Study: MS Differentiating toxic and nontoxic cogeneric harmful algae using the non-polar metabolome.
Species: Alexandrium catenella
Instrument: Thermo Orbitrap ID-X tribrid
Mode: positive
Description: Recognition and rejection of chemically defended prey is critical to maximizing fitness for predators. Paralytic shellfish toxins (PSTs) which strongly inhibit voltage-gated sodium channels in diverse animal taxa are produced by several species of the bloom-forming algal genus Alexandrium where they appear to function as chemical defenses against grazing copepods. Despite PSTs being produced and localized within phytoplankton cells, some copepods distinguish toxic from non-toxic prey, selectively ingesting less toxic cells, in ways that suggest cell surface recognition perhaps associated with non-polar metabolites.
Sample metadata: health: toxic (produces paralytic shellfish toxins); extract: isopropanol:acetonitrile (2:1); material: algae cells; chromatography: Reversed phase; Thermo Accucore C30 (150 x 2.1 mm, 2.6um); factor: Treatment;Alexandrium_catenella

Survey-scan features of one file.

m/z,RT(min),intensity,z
642.494,2.79,5.1e5,1
811.511,2.80,2.6e6,1
868.594,2.80,1.7e6,1
1520.944,2.80,1.6e6,1
848.625,2.80,1.0e6,1
830.542,2.80,7.2e5,1
749.463,2.80,4.9e5,-
1002.615,2.80,4.7e5,-
956.682,2.81,4.6e6,1
794.556,2.81,2.3e6,1
756.541,2.81,2.0e6,1
810.496,2.81,1.5e6,1
854.508,2.81,8.6e5,1
842.599,2.81,8.2e5,-
886.583,2.81,7.6e5,1
809.500,2.81,6.9e5,-
895.670,2.81,6.3e5,-
829.594,2.81,6.3e5,1
936.651,2.81,4.8e5,-
1747.008,2.81,4.4e5,-
728.567,2.81,4.2e6,1
834.588,2.81,3.4e6,1
979.539,2.81,1.5e6,1
786.551,2.81,1.5e6,1
806.557,2.81,9.4e5,1
416.373,2.82,2.5e6,-
598.468,2.82,1.6e6,1
847.612,2.82,1.3e6,-
800.567,2.82,1.2e6,1
934.641,2.83,1.6e6,1
360.326,2.83,1.1e6,1
950.584,2.83,1.1e6,1
864.575,2.83,7.2e5,-
894.667,2.83,6.7e5,-
636.505,2.83,6.3e5,-
874.640,2.84,1.8e6,-
850.583,2.84,1.4e6,1
734.557,2.84,6.6e5,-
784.573,2.85,1.7e6,1
988.663,2.85,1.3e6,1
774.516,2.85,8.1e5,1
1002.596,2.85,6.7e5,1
550.468,2.85,6.4e5,-
463.378,2.85,5.4e5,-
1941.123,2.85,4.4e5,1
983.561,2.86,1.9e6,1
940.651,2.86,1.2e6,1
574.468,2.86,1.0e6,-
1004.630,2.87,3.0e6,1
1554.996,2.87,3.0e6,1
750.552,2.87,2.5e6,1
1568.053,2.87,2.2e6,1
340.357,2.87,2.1e6,1
1585.079,2.87,9.6e5,1
856.593,2.87,9.0e5,1
1751.039,2.87,7.5e5,1
1046.678,2.87,7.4e5,1
762.552,2.87,6.4e5,-
607.436,2.88,2.6e6,1
333.242,2.88,1.6e6,-
868.651,2.88,1.2e6,1
635.467,2.88,1.2e6,1
173.448,2.88,1.1e6,-
609.487,2.88,8.1e5,-
1060.693,2.88,7.0e5,1
1760.623,2.88,5.3e5,1
870.609,2.88,4.8e5,-
866.672,2.89,3.3e6,1
769.489,2.89,9.2e5,1
1377.968,2.89,8.8e5,1
676.492,2.89,5.6e5,-
614.443,2.89,4.3e5,-
898.662,2.89,4.2e5,1
744.541,2.90,2.3e6,1
1559.952,2.90,1.8e6,1
850.560,2.90,1.2e6,1
888.599,2.90,8.2e5,-
988.599,2.90,6.7e5,1
938.672,2.90,6.4e5,1
754.604,2.90,6.3e5,-
1750.035,2.90,6.2e5,-
908.625,2.90,6.0e5,1
732.562,2.90,6.0e5,1
1940.120,2.90,5.8e5,-
930.540,2.90,4.8e5,-
776.233,2.90,4.6e5,-
1551.025,2.90,4.3e5,1
970.662,2.90,4.2e5,1
905.574,2.90,4.2e5,-
437.483,2.91,2.5e6,1
840.641,2.91,5.3e5,1
776.567,2.92,2.6e6,1
824.523,2.92,2.5e6,1
788.567,2.92,2.5e6,-
975.667,2.92,2.3e6,-
1000.599,2.92,1.7e6,1
819.608,2.92,8.0e5,-
830.578,2.92,6.8e5,1
802.583,2.92,5.6e5,-
800.604,2.92,5.5e5,1
